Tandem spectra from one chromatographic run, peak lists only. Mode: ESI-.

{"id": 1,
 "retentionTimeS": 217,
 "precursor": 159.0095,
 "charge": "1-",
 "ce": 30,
 "MZ": [57.033, 59.012, 78.958, 97.065, 100.007, 101.004, 102.987, 114.988, 130.983, 135.927, 141.866, 159.009],
 "y": [2, 2, 1, 2, 8, 16, 3, 3, 12, 1, 1, 100]}

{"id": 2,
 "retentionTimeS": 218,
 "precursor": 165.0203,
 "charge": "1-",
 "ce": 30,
 "MZ": [75.007, 89.004, 96.968, 121.028, 136.931, 163.005, 165.018],
 "y": [12, 8, 81, 23, 100, 37, 16]}

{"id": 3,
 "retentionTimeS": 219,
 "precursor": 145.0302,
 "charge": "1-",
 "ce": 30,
 "MZ": [51.934, 87.025, 101.004, 145.030],
 "y": [3, 18, 21, 100]}

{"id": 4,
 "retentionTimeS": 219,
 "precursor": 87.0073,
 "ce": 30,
 "MZ": [65.863, 68.675, 72.105, 74.963, 87.007],
 "y": [15, 15, 21, 13, 100]}

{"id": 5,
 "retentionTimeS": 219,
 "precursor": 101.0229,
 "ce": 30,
 "MZ": [50.335, 54.600, 57.033, 71.160, 79.718, 81.410],
 "y": [39, 40, 60, 100, 37, 37]}

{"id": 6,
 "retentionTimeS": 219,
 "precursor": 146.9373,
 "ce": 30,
 "MZ": [64.088, 77.964, 87.007, 101.004],
 "y": [74, 73, 95, 100]}

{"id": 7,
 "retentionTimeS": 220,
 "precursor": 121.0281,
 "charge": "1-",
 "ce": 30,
 "MZ": [64.659, 71.608, 77.214, 79.141, 81.676, 112.213, 118.832, 121.028],
 "y": [1, 2, 1, 1, 1, 1, 1, 100]}

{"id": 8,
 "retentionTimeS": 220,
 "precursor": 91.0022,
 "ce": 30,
 "MZ": [61.093, 69.894],
 "y": [18, 100]}

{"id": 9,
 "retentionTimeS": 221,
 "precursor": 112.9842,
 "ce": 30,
 "MZ": [68.994, 112.984],
 "y": [100, 6]}

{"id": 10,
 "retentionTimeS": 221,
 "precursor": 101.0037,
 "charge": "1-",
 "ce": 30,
 "MZ": [57.033, 72.100, 101.004],
 "y": [8, 7, 100]}

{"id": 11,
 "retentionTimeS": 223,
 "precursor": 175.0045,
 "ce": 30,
 "MZ": [72.991, 75.007, 100.007, 101.004, 118.965, 131.014, 145.029, 146.025, 146.960],
 "y": [5, 5, 27, 39, 7, 6, 11, 30, 100]}

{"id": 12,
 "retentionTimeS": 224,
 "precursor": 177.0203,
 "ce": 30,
 "MZ": [78.958, 100.007, 101.004, 131.014, 133.030, 141.868, 146.026, 158.925, 175.004],
 "y": [39, 12, 100, 7, 4, 7, 20, 15, 19]}

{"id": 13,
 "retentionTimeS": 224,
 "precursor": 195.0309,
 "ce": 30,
 "MZ": [89.004, 130.991, 160.841],
 "y": [8, 5, 100]}

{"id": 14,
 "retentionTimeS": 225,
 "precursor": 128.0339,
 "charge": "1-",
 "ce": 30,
 "MZ": [85.028, 92.946, 128.033],
 "y": [13, 10, 100]}

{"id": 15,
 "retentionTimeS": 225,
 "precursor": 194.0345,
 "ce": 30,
 "MZ": [60.012, 61.009, 88.008, 89.004, 90.932, 92.928, 114.054, 116.003, 116.998, 130.991, 146.025, 158.845, 160.841, 162.838, 164.035, 190.002, 191.000, 192.020],
 "y": [14, 39, 27, 100, 19, 20, 14, 11, 53, 57, 22, 86, 12, 13, 20, 12, 30, 13]}

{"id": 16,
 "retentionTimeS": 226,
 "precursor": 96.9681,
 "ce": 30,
 "MZ": [78.958],
 "y": [100]}

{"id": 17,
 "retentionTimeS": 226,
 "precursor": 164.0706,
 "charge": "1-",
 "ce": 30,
 "MZ": [72.008, 96.968, 136.931, 147.044, 148.047, 164.071],
 "y": [27, 5, 9, 100, 6, 93]}

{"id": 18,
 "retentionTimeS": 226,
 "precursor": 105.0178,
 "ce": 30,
 "MZ": [51.465, 54.696, 59.012, 59.559, 64.432, 72.992, 83.745, 105.018],
 "y": [9, 10, 17, 8, 11, 58, 11, 100]}

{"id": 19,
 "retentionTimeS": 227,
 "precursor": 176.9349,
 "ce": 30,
 "MZ": [78.958, 100.007, 101.004, 131.014, 133.030, 146.026, 158.925, 175.004, 176.935],
 "y": [38, 13, 100, 8, 5, 23, 15, 20, 21]}

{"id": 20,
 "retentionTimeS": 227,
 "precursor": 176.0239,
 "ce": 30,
 "MZ": [78.958, 100.007, 101.004, 131.014, 145.029, 146.025, 146.960, 158.923, 174.007],
 "y": [35, 29, 100, 7, 6, 38, 21, 12, 5]}

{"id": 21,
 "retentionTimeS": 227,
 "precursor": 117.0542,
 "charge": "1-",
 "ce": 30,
 "MZ": [59.012, 73.028, 99.925, 106.857, 117.054],
 "y": [100, 99, 39, 20, 29]}

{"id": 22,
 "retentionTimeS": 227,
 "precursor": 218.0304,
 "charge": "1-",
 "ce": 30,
 "MZ": [68.994, 72.992, 86.009, 87.005, 101.004, 112.984, 131.013, 143.014, 168.053, 173.027, 181.120, 187.107, 200.020, 218.032],
 "y": [2, 2, 2, 5, 4, 7, 1, 1, 1, 1, 1, 2, 3, 100]}

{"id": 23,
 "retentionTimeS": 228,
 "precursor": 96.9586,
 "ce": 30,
 "MZ": [78.958, 96.959],
 "y": [100, 88]}

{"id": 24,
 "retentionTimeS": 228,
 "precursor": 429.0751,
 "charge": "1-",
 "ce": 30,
 "MZ": [87.924, 103.918, 104.926, 115.942, 118.064, 158.925, 164.071, 217.992, 220.005, 263.998, 282.007, 291.006, 308.024, 309.016, 310.023, 383.067, 401.080, 402.087],
 "y": [19, 49, 7, 17, 12, 11, 18, 8, 48, 10, 22, 45, 7, 100, 7, 11, 38, 10]}

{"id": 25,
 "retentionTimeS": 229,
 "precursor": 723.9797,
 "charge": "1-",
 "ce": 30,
 "MZ": [309.816, 324.801, 426.860, 558.901, 559.907],
 "y": [11, 22, 5, 100, 8]}

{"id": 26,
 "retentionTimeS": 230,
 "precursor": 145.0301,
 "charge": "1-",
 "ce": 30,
 "MZ": [54.182, 72.591, 87.024, 88.475, 101.004, 129.262, 135.498, 145.031],
 "y": [3, 3, 17, 3, 17, 2, 2, 100]}

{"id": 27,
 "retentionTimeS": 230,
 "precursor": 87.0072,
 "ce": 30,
 "MZ": [51.206, 58.082, 58.723, 69.552, 71.177, 87.007],
 "y": [15, 17, 16, 16, 30, 100]}

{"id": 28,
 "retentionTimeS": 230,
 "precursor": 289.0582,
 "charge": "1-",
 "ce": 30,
 "MZ": [89.004, 101.004, 125.872, 140.113, 157.863, 161.904, 165.020, 194.035, 195.030, 253.967],
 "y": [65, 26, 43, 20, 54, 20, 23, 29, 100, 29]}

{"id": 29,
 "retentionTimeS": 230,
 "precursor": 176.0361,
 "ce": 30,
 "MZ": [78.958, 92.994, 100.007, 101.004, 131.014, 146.026, 158.925, 174.007, 176.037],
 "y": [33, 4, 29, 100, 9, 35, 12, 5, 8]}

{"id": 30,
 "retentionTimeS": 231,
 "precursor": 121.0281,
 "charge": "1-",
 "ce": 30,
 "MZ": [71.044, 88.021, 115.023, 121.028],
 "y": [3, 1, 1, 100]}

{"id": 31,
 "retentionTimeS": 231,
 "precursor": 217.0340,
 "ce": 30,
 "MZ": [72.992, 87.006, 101.004, 112.984, 125.934, 172.028, 217.033],
 "y": [5, 5, 7, 8, 4, 4, 100]}

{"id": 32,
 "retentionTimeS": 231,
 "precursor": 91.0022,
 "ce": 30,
 "MZ": [52.116, 57.533, 60.936, 62.742, 71.788, 77.050],
 "y": [67, 68, 67, 66, 100, 81]}

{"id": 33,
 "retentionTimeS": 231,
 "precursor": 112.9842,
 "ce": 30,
 "MZ": [68.994, 112.984],
 "y": [100, 5]}

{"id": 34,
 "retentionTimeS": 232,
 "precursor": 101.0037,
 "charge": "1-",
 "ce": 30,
 "MZ": [57.033, 72.103, 101.004],
 "y": [6, 7, 100]}

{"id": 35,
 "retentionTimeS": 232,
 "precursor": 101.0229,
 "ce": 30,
 "MZ": [59.594, 62.393, 69.703, 76.495, 84.603],
 "y": [16, 17, 100, 16, 16]}

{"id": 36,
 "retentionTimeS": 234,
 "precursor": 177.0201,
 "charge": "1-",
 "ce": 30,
 "MZ": [78.958, 92.994, 100.007, 101.004, 131.014, 141.866, 146.025, 158.923, 175.004],
 "y": [39, 4, 12, 100, 8, 6, 18, 13, 19]}

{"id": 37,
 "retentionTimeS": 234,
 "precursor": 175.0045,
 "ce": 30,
 "MZ": [100.007, 101.004, 118.965, 131.014, 145.029, 146.025, 146.960],
 "y": [25, 33, 5, 7, 11, 28, 100]}

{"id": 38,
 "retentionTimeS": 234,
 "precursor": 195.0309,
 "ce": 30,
 "MZ": [89.004, 116.999, 130.991, 160.841, 191.000, 193.016],
 "y": [10, 4, 5, 100, 5, 4]}

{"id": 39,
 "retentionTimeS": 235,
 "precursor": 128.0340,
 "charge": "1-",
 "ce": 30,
 "MZ": [69.315, 71.469, 84.615, 104.650, 128.035],
 "y": [10, 26, 11, 11, 100]}

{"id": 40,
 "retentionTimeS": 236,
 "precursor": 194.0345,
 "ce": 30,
 "MZ": [60.012, 61.009, 75.007, 88.007, 89.004, 90.932, 92.928, 96.968, 116.003, 116.998, 119.014, 130.991, 146.026, 158.845, 162.838, 164.035, 191.000, 192.020],
 "y": [11, 35, 10, 27, 100, 12, 15, 12, 12, 38, 15, 52, 24, 95, 21, 15, 25, 16]}

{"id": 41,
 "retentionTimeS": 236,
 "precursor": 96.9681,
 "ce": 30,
 "MZ": [78.958],
 "y": [100]}

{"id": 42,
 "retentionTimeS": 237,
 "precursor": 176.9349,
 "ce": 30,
 "MZ": [78.958, 100.007, 101.004, 131.014, 141.868, 146.025, 158.925, 175.004, 176.935],
 "y": [37, 16, 100, 9, 9, 22, 15, 23, 23]}

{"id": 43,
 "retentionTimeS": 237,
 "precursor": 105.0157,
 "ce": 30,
 "MZ": [59.012, 72.992, 97.133, 105.018],
 "y": [15, 68, 17, 100]}

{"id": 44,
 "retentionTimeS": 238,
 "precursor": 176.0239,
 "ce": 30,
 "MZ": [78.958, 100.007, 101.004, 118.965, 131.014, 145.029, 146.026, 146.960, 158.925, 174.007],
 "y": [37, 34, 100, 5, 9, 8, 42, 40, 15, 6]}

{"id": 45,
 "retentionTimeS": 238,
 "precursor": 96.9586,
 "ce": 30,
 "MZ": [78.958, 96.959],
 "y": [100, 89]}

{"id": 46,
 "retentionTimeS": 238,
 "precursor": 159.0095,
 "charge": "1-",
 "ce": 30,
 "MZ": [57.033, 59.012, 81.902, 97.065, 100.007, 101.004, 102.987, 108.067, 114.988, 130.983, 131.984, 159.009],
 "y": [16, 4, 1, 25, 11, 18, 2, 1, 4, 14, 1, 100]}

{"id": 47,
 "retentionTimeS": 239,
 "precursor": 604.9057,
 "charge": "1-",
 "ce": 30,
 "MZ": [56.968, 127.001, 133.084, 309.816, 324.800, 558.900],
 "y": [11, 12, 11, 22, 67, 100]}

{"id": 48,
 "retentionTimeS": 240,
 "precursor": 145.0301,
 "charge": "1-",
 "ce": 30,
 "MZ": [86.078, 87.025, 101.004, 145.030],
 "y": [3, 18, 19, 100]}

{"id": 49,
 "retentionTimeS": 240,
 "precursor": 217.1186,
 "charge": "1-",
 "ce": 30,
 "MZ": [112.984, 127.869, 130.086, 143.118, 159.859, 187.109, 188.111, 217.119],
 "y": [5, 8, 30, 8, 9, 100, 7, 43]}

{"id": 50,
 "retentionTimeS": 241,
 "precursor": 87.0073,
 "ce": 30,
 "MZ": [56.118, 57.413, 60.361, 62.491, 62.673, 66.831, 71.576, 87.007],
 "y": [18, 14, 13, 14, 14, 14, 17, 100]}

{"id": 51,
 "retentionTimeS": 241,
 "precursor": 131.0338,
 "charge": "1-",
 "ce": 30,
 "MZ": [60.496, 63.649, 76.113, 87.044, 106.727, 128.528, 131.034],
 "y": [10, 8, 9, 100, 10, 8, 29]}

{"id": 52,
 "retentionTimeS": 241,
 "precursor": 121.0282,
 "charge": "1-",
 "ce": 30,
 "MZ": [58.993, 68.011, 108.020, 121.028],
 "y": [2, 1, 2, 100]}

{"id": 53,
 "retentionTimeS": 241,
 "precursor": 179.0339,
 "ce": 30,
 "MZ": [58.993, 89.004, 101.003, 102.007, 103.000, 103.918, 106.040, 107.049, 121.028, 133.009, 134.987, 141.868, 143.865, 150.953, 162.838, 176.984, 179.034],
 "y": [100, 33, 22, 23, 31, 18, 14, 37, 18, 23, 57, 44, 92, 17, 20, 14, 29]}

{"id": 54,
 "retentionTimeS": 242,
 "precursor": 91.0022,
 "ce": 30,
 "MZ": [50.899, 51.447, 58.702, 71.788, 72.411, 74.578, 78.666],
 "y": [65, 54, 64, 100, 64, 55, 65]}

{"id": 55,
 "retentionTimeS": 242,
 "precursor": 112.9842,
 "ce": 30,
 "MZ": [68.994, 112.984],
 "y": [100, 6]}

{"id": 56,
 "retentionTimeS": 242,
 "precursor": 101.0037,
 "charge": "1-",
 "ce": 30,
 "MZ": [57.033, 65.893, 101.004],
 "y": [10, 5, 100]}

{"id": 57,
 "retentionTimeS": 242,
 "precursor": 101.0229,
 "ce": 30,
 "MZ": [57.033, 61.063, 74.024],
 "y": [100, 68, 79]}

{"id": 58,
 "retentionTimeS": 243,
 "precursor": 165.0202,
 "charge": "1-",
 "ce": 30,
 "MZ": [72.008, 75.007, 78.958, 89.004, 96.968, 103.000, 121.028, 124.838, 125.022, 136.931, 147.044, 148.047, 163.004, 165.020],
 "y": [20, 12, 7, 14, 51, 9, 24, 6, 5, 100, 69, 11, 42, 16]}

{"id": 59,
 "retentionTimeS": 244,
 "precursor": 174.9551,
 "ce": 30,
 "MZ": [72.992, 100.007, 101.004, 118.965, 131.014, 145.029, 146.025, 146.960],
 "y": [4, 20, 33, 7, 6, 12, 15, 100]}

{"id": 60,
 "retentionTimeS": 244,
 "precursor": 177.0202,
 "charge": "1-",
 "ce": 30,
 "MZ": [78.958, 100.007, 101.004, 113.000, 131.014, 141.866, 146.025, 158.923, 175.004],
 "y": [38, 12, 100, 4, 7, 6, 16, 13, 21]}

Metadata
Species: Homo sapiens
MS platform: Agilent 6545 QTOF
Preparation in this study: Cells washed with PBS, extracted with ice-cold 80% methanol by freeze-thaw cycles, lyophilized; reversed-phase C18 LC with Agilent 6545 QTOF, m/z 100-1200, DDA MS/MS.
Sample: strain: MDA-MB-231; extract: 80% methanol; genotype: control (empty vector); material: breast cancer cells; chromatography: Reversed phase; Agilent InfityLab Poroshell 120 SB-C18 (100 x 2.1mm, 2.7um)
Data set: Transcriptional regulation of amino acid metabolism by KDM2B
